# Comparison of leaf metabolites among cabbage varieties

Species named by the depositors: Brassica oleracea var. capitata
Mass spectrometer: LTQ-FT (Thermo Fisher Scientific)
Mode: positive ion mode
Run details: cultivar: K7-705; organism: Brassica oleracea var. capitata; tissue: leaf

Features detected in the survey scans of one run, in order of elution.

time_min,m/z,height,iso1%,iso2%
55.22,811.901,3.2e4,-,-
55.22,313.992,3.0e4,-,-
55.22,553.262,2.0e4,-,-
55.22,611.263,1.7e4,-,-
55.22,818.938,1.6e4,-,-
55.22,1363.272,1.5e4,-,-
55.22,818.367,1.4e4,-,-
55.22,1114.522,1.2e4,94,-
55.22,818.335,7.2e3,-,-
55.25,811.942,1.5e4,-,-
55.25,223.622,1.1e4,-,-
55.25,625.255,1.0e4,-,-
55.27,570.326,3.0e4,-,-
55.27,1218.523,9.0e3,-,-
55.27,1118.656,7.0e3,-,-
55.30,626.280,4.5e4,-,-
55.30,534.938,4.1e4,51,-
55.30,309.986,2.7e4,-,-
55.30,1361.216,2.6e4,-,-
55.30,642.276,2.1e4,-,-
55.30,611.301,1.6e4,-,-
55.30,1119.695,1.3e4,-,-
55.30,1361.331,1.0e4,-,-
55.33,811.441,4.1e4,-,-
55.33,834.912,3.7e4,-,-
55.33,541.617,2.6e4,-,-
55.33,608.275,2.5e4,-,-
55.33,306.981,1.9e4,-,-
55.33,1495.707,1.7e4,-,-
55.33,1369.767,1.6e4,-,-
55.33,812.379,1.2e4,-,-
55.33,308.999,9.2e3,-,-
55.33,541.266,9.1e3,-,-
55.33,607.245,8.5e3,-,-
55.35,308.008,4.1e4,-,-
55.35,811.459,2.0e4,-,-
55.35,626.346,1.5e4,-,-
55.38,810.805,1.1e4,-,-
55.40,535.272,2.6e4,-,-
55.40,657.267,2.5e4,-,-
55.40,610.240,2.3e4,-,-
55.40,308.977,1.9e4,-,-
55.40,810.477,1.6e4,40,-
55.40,1217.474,7.4e3,-,-
55.43,269.948,2.1e4,-,-
55.43,497.747,1.7e4,-,-
55.43,808.409,1.6e4,-,-
55.43,818.376,1.3e4,-,-
55.43,555.308,1.1e4,-,-
55.45,818.899,2.1e4,-,-
55.45,625.246,8.9e3,-,-
55.45,1114.965,6.3e3,-,-
55.48,267.945,6.1e3,-,-
55.51,311.988,2.2e4,-,-
55.56,236.184,3.5e4,-,-
55.58,380.032,2.6e4,-,-
55.58,1335.874,9.1e3,-,-
55.69,541.280,3.2e4,-,-
55.69,223.624,1.5e4,-,-
55.69,812.374,1.0e4,-,-
55.69,1218.478,7.7e3,-,-
55.72,1123.650,4.3e4,-,-
55.72,269.948,2.9e4,-,-
55.72,570.326,2.9e4,-,-
55.72,611.278,2.1e4,-,-
55.72,810.301,1.2e4,92,-
55.72,645.266,1.2e4,-,-
55.72,265.956,1.2e4,-,-
55.72,1115.023,1.0e4,-,-
55.72,1118.693,9.7e3,52,-
55.72,307.983,8.8e3,-,-
55.72,1218.522,8.3e3,-,-
55.72,613.277,7.9e3,-,-
55.72,811.842,7.6e3,-,-
55.74,266.957,1.0e4,-,-
55.74,627.283,7.6e3,-,-
55.77,307.989,3.2e4,-,-
55.77,541.617,1.8e4,-,-
55.77,835.414,1.7e4,-,-
55.77,533.266,1.2e4,-,-
55.77,540.623,1.1e4,-,-
55.77,404.707,1.0e4,-,-
55.77,812.402,8.8e3,-,-
55.77,1118.766,6.6e3,-,-
55.80,309.986,1.6e4,-,-
55.80,810.477,1.3e4,84,-
55.80,818.377,9.8e3,123,-
55.80,580.274,9.0e3,-,-
55.80,1217.523,8.3e3,-,-
55.80,381.036,7.3e3,-,-
55.80,282.003,6.5e3,-,-
55.82,311.004,1.3e4,-,-
55.82,610.230,6.6e3,-,-
55.88,810.998,8.4e3,-,-
55.90,834.892,2.0e4,-,-
55.90,310.998,1.8e4,-,-
55.90,608.266,1.7e4,-,-
55.90,223.626,1.6e4,-,-
55.90,809.409,1.5e4,-,-
55.90,1103.183,1.5e4,-,-
55.90,808.409,1.5e4,-,-
55.90,1125.609,1.0e4,-,-
55.90,818.335,1.0e4,-,-
55.90,610.321,7.4e3,-,-
55.96,1080.222,9.8e3,-,-
55.98,308.007,4.0e4,-,-
55.98,307.989,2.7e4,-,-
55.98,309.986,2.0e4,-,-
55.98,843.457,8.7e3,-,-
55.98,1119.653,8.1e3,-,-
56.01,235.183,3.9e4,-,-
56.01,821.409,1.3e4,-,-
56.03,1124.724,1.2e4,-,-
56.12,269.948,3.9e4,-,-
56.12,818.397,3.8e4,-,-
56.12,235.177,3.8e4,-,-
56.12,810.827,1.9e4,-,-
56.12,826.912,1.5e4,-,-
56.12,541.615,1.4e4,-,-
56.12,1361.165,8.6e3,-,-
56.12,1123.531,7.4e3,-,-
56.17,307.989,4.2e4,-,-
56.17,579.270,3.4e4,-,-
56.17,309.986,3.3e4,-,-
56.17,657.266,3.1e4,-,-
56.17,570.326,2.9e4,108,-
56.17,819.919,2.7e4,-,-
56.17,1369.262,2.1e4,-,-
56.17,810.978,2.1e4,-,-
56.17,306.980,2.1e4,-,-
56.17,609.221,1.9e4,-,-
56.17,613.275,1.5e4,-,-
56.17,551.330,1.4e4,-,-
56.17,1233.551,1.3e4,-,-
56.17,235.185,1.1e4,-,-
56.17,625.254,1.0e4,-,-
56.17,540.958,1.0e4,-,-
56.17,1123.054,9.3e3,-,-
56.17,641.249,8.1e3,-,-
56.17,236.177,7.5e3,-,-
56.19,533.265,1.9e4,-,-
56.22,610.307,3.2e4,-,-
56.22,611.300,1.7e4,-,-
56.22,818.899,1.5e4,-,-
56.22,736.382,1.2e4,-,-
56.24,311.988,3.9e4,-,-
56.24,1080.889,3.5e4,-,-
56.24,818.369,2.0e4,128,-
56.24,1495.698,1.9e4,-,-
56.24,818.896,1.8e4,-,-
56.24,223.623,1.4e4,-,-
56.24,834.368,1.2e4,-,-
56.24,1335.871,1.1e4,-,-
56.24,607.242,9.6e3,-,-
56.27,811.842,9.2e3,-,-
56.27,1218.467,7.1e3,-,-
56.30,1104.709,3.9e4,-,-
56.30,811.902,3.9e4,-,-
56.30,1101.770,2.7e4,64,-
56.30,640.287,2.6e4,51,-
56.30,1101.557,2.4e4,-,-
56.30,540.598,2.2e4,-,-
56.30,376.043,2.1e4,-,-
56.30,826.411,2.0e4,-,-
56.30,540.622,1.9e4,-,-
56.30,810.328,1.9e4,-,-
56.30,555.307,1.8e4,-,-
56.30,267.945,1.4e4,-,-
56.30,541.270,1.0e4,-,-
56.30,1118.653,7.9e3,-,-
56.38,223.626,1.7e4,-,-
56.38,236.179,1.0e4,-,-
56.38,812.870,7.6e3,-,-
56.46,380.032,4.5e4,-,-
56.46,307.989,2.8e4,-,-
56.46,535.271,2.5e4,-,-
56.46,497.746,2.4e4,-,-
56.46,611.277,1.6e4,-,-
56.46,625.258,1.4e4,-,-
56.46,812.910,9.8e3,-,-
56.46,380.037,8.7e3,-,-
56.46,625.248,6.8e3,-,-
56.51,545.944,2.0e4,-,-
56.51,265.956,1.2e4,-,-
56.51,818.935,7.3e3,-,-
56.61,818.899,2.3e4,-,-
56.61,309.986,1.9e4,-,-
56.61,555.308,1.2e4,-,-
56.61,819.399,1.1e4,-,-
56.61,834.861,8.0e3,-,-
56.61,834.392,7.9e3,141,-
56.61,818.454,6.4e3,-,-
56.64,1233.551,6.7e3,-,-
56.67,609.230,2.3e4,-,-
56.69,611.278,1.4e4,-,-
56.72,1104.709,2.7e4,-,-
56.72,265.949,1.3e4,-,-
56.72,267.946,1.0e4,-,-
56.72,810.305,1.0e4,-,-
56.72,223.627,9.9e3,-,-
56.72,266.957,6.3e3,-,-
56.75,811.459,2.3e4,-,-
56.75,818.898,1.7e4,-,-
56.75,580.275,1.3e4,-,-
56.75,307.984,1.1e4,-,-
56.75,1122.551,9.2e3,-,-
56.80,611.263,2.1e4,-,-
56.80,265.952,2.0e4,-,-
56.80,1102.619,1.9e4,-,-
56.91,269.948,2.8e4,-,-
56.91,570.827,2.5e4,-,-
